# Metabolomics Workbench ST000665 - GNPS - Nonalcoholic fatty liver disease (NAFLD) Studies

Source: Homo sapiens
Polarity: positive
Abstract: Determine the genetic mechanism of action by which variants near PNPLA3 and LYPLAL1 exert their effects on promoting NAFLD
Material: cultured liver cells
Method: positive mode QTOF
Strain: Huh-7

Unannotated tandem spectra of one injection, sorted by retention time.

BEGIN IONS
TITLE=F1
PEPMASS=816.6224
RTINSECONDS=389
184.0728 16
631.5566 15
675.5350 6
758.5669 100
END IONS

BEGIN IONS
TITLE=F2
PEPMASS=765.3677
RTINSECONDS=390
184.0744 4
580.5363 16
623.5049 8
624.5060 100
625.5182 11
746.5690 12
END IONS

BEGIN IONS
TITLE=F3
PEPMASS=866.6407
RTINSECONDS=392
184.0738 14
626.5224 14
767.5417 15
808.5847 100
866.6415 19
END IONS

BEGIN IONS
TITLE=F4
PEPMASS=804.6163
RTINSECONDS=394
184.0736 19
746.5700 100
804.6082 40
END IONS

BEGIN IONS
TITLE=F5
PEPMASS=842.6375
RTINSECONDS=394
184.0735 15
784.5853 100
842.6360 17
END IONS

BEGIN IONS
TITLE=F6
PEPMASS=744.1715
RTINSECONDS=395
184.0742 4
601.5168 15
602.5214 86
603.5258 100
END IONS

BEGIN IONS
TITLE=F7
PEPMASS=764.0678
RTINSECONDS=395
164.0104 4
184.0744 32
185.0749 11
578.5054 6
579.5371 43
598.4785 4
601.5183 7
603.5383 5
623.5037 100
625.5123 5
721.4741 9
742.5074 7
742.5417 7
743.5366 11
746.5345 5
746.5728 11
747.5605 10
758.5764 16
759.5703 22
END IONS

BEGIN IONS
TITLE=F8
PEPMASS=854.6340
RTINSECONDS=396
184.0739 14
626.5220 9
767.5377 9
796.5823 100
854.6325 30
END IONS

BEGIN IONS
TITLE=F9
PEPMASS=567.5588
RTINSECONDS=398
59.0624 18
121.1042 3
219.2058 1
220.1757 1
264.2660 1
282.2939 2
295.2308 6
296.2292 7
297.2446 6
298.2448 4
299.2567 2
300.2615 5
310.2465 3
311.2595 18
312.2626 25
313.2776 4
314.2788 3
314.2954 2
325.2693 2
326.2793 1
494.4025 3
509.5093 11
532.4431 21
532.4784 1
549.5477 1
550.4578 6
565.7683 2
567.5562 100
END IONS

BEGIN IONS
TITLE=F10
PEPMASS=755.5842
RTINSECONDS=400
339.2896 6
340.2935 6
613.5181 11
614.5207 100
END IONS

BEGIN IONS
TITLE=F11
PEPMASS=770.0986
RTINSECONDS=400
184.0729 100
339.2834 5
340.2932 6
573.5087 4
601.5153 5
614.5196 19
626.5247 23
627.5259 15
628.5321 87
629.5339 26
710.4861 5
734.5585 15
735.5770 15
736.5765 13
756.5472 15
END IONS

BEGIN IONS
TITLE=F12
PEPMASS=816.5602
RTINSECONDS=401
184.0728 6
631.5660 41
675.5337 77
756.5525 5
758.5716 12
816.5588 100
END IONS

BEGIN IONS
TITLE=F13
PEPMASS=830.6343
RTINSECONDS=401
184.0736 18
645.5797 6
772.5823 100
830.6409 40
END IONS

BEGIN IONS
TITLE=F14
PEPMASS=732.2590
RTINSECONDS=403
184.0738 100
185.0760 5
589.5222 5
590.5229 10
591.5266 31
END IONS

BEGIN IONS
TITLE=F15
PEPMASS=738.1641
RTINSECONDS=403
184.0729 100
185.0763 38
186.0777 32
187.0799 7
END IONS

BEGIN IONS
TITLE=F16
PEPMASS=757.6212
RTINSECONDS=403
184.0733 34
552.5063 2
574.4922 5
614.5245 4
615.5234 3
616.5269 18
698.4808 8
734.5705 2
735.5681 2
736.5723 2
757.6124 100
END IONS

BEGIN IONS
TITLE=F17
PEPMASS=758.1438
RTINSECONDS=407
184.0739 100
756.5566 5
END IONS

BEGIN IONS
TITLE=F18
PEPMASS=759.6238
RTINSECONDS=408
184.0736 100
185.0756 13
END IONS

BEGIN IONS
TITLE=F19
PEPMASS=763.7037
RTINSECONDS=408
184.0738 100
185.0766 52
186.0781 41
187.0807 6
761.1422 8
END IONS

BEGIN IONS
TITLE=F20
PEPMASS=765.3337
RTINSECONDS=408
124.9999 4
184.0728 100
185.0757 53
186.0773 64
187.0824 20
499.3261 4
580.5428 5
624.5085 24
735.5566 5
748.5759 15
749.5853 7
750.5964 6
751.5881 8
751.6111 6
760.5824 15
761.6004 10
762.5887 5
763.5853 13
END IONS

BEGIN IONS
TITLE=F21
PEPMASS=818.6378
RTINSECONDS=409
184.0730 17
677.5465 14
760.5846 100
818.6302 15
END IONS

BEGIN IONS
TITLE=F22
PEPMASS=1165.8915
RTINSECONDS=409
184.0732 11
760.5827 100
761.5858 51
786.5967 7
810.5973 48
811.5974 23
END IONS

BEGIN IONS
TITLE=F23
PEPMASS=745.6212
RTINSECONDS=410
184.0735 38
314.2767 4
602.5237 24
603.5283 19
604.5284 95
745.6174 100
END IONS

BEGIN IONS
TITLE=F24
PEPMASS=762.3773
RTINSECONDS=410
125.0002 6
184.0739 100
185.0766 46
186.0783 20
760.1455 9
END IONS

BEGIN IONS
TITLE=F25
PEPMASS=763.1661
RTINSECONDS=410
124.9998 4
184.0736 100
185.0765 34
186.0778 19
748.5794 7
760.5849 7
END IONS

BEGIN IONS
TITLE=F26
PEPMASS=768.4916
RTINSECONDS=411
339.2896 4
627.5338 100
760.5829 10
END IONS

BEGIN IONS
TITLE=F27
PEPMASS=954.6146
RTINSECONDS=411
184.0734 11
760.5850 100
954.6114 22
END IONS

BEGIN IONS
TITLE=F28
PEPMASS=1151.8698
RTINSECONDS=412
184.0734 14
748.5822 23
749.5901 12
760.5848 100
761.5932 41
782.5723 44
783.5714 17
786.5922 13
787.5982 5
1151.8711 24
END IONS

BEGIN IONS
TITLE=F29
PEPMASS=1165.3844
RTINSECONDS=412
184.0732 14
748.5806 9
749.5865 8
760.5837 100
761.5931 25
762.6001 6
782.5670 14
783.5652 19
784.5687 15
786.6010 31
787.6089 22
788.6177 6
808.5797 10
809.5856 13
810.6010 42
1165.3677 12
END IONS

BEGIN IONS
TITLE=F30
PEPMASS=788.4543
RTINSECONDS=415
125.0002 5
184.0737 100
185.0765 47
186.0779 21
786.0748 10
END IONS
